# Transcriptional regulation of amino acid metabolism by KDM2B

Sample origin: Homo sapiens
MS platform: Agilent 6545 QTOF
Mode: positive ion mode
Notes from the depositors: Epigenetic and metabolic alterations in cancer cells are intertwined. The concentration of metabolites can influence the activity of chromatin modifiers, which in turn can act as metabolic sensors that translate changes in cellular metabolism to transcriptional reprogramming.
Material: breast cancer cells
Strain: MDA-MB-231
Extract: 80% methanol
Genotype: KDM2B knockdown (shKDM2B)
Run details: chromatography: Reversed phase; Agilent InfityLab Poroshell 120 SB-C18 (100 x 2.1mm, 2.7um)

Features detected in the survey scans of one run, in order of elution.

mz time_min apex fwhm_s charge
335.2316 15.73 4.5e5 4 -
303.2060 15.73 3.3e5 4 -
139.1113 15.73 1.8e5 6 -
221.1891 15.74 1.6e5 5 -
288.2160 15.75 8.0e5 6 -
330.2622 15.75 4.4e5 8 -
469.1280 15.75 2.1e5 4 -
130.9626 15.76 2.4e5 6 -
200.9450 15.76 1.9e5 39 -
130.9874 15.77 2.2e5 7 -
355.2832 15.77 1.8e5 8 -
461.0772 15.78 5.5e5 4 1
209.1893 15.78 1.8e5 5 -
104.1070 15.80 8.2e5 16 -
261.1839 15.80 4.8e5 5 -
436.3261 15.80 2.0e5 11 -
275.1056 15.81 2.9e5 4 -
136.1117 15.81 2.5e5 10 -
453.3670 15.81 2.3e5 4 -
404.3010 15.81 2.0e5 14 -
360.2740 15.81 1.9e5 22 -
300.9910 15.81 1.5e5 5 -
395.3985 15.82 1.8e5 6 -
289.1905 15.83 4.1e5 5 -
248.2002 15.83 2.7e5 5 -
112.1121 15.83 2.0e5 195 -
209.1530 15.83 1.8e5 14 -
364.2945 15.84 1.1e6 4 1
391.1307 15.84 8.6e5 4 1
378.2739 15.84 3.8e5 5 1
337.1083 15.84 3.8e5 4 -
350.2791 15.84 2.4e5 4 -
153.0907 15.84 2.2e5 51 -
200.9451 15.84 1.7e5 6 -
236.2000 15.85 1.2e6 4 1
163.1114 15.85 6.6e5 6 1
369.1349 15.85 5.6e5 4 1
94.0653 15.85 3.8e5 110 -
322.2482 15.85 3.5e5 5 -
203.1426 15.85 3.4e5 5 -
351.1243 15.85 3.3e5 4 -
353.1625 15.85 2.7e5 3 -
136.0615 15.85 2.5e5 6 -
189.1262 15.85 2.0e5 4 -
359.1483 15.85 2.0e5 8 -
375.1587 15.85 1.9e5 5 -
113.0597 15.85 1.8e5 272 -
188.1288 15.85 1.6e5 149 -
286.2369 15.85 1.6e5 5 -
117.1022 15.86 3.2e5 18 -
362.2529 15.86 1.7e5 11 -
405.2992 15.86 1.6e5 12 -
382.3156 15.88 3.6e5 4 -
290.1587 15.88 2.0e5 6 -
316.3107 15.89 9.3e5 35 -
315.1943 15.89 8.9e5 5 -
334.2209 15.89 2.6e5 4 -
129.0908 15.89 1.5e5 122 -
249.1842 15.90 8.8e5 7 -
181.0376 15.90 6.2e5 84 -
342.2994 15.90 1.8e5 8 -
417.3215 15.90 1.6e5 4 -
297.2413 15.91 8.6e5 9 1
266.2106 15.91 3.3e5 5 -
111.0804 15.91 2.3e5 87 -
182.0229 15.91 2.0e5 35 -
160.9896 15.91 1.6e5 68 -
303.2312 15.91 1.5e5 5 -
313.1423 15.92 1.1e6 21 1
312.3249 15.92 9.5e5 28 -
257.2103 15.92 8.0e5 5 -
314.2681 15.92 5.4e5 5 -
243.1946 15.92 5.3e5 6 -
239.1996 15.92 4.7e5 10 -
276.2158 15.92 3.4e5 8 -
274.2364 15.92 3.4e5 3 -
287.2207 15.92 2.9e5 3 -
260.2209 15.92 2.2e5 6 -
326.3772 15.93 1.2e6 4 1
426.3422 15.93 3.4e5 4 -
290.2313 15.93 2.2e5 3 -
211.1798 15.93 2.1e5 12 -
273.2048 15.95 5.0e5 5 -
339.3356 15.95 3.3e5 16 -
251.1997 15.95 3.1e5 12 -
252.1586 15.95 1.6e5 4 -
121.1010 15.95 1.6e5 8 -
558.4689 15.96 2.2e5 10 -
348.2733 15.97 5.0e5 8 -
313.3287 15.97 2.7e5 9 -
357.1710 15.97 2.5e5 6 -
130.9873 15.97 2.4e5 8 -
83.0859 15.97 2.4e5 74 -
594.1581 15.97 2.0e5 4 -
225.2208 15.98 1.1e6 6 -
330.3351 15.98 5.6e5 3 -
241.2263 15.98 4.2e5 15 -
269.2101 15.98 3.2e5 34 -
327.2521 15.98 2.5e5 6 -
217.1942 15.98 2.5e5 4 -
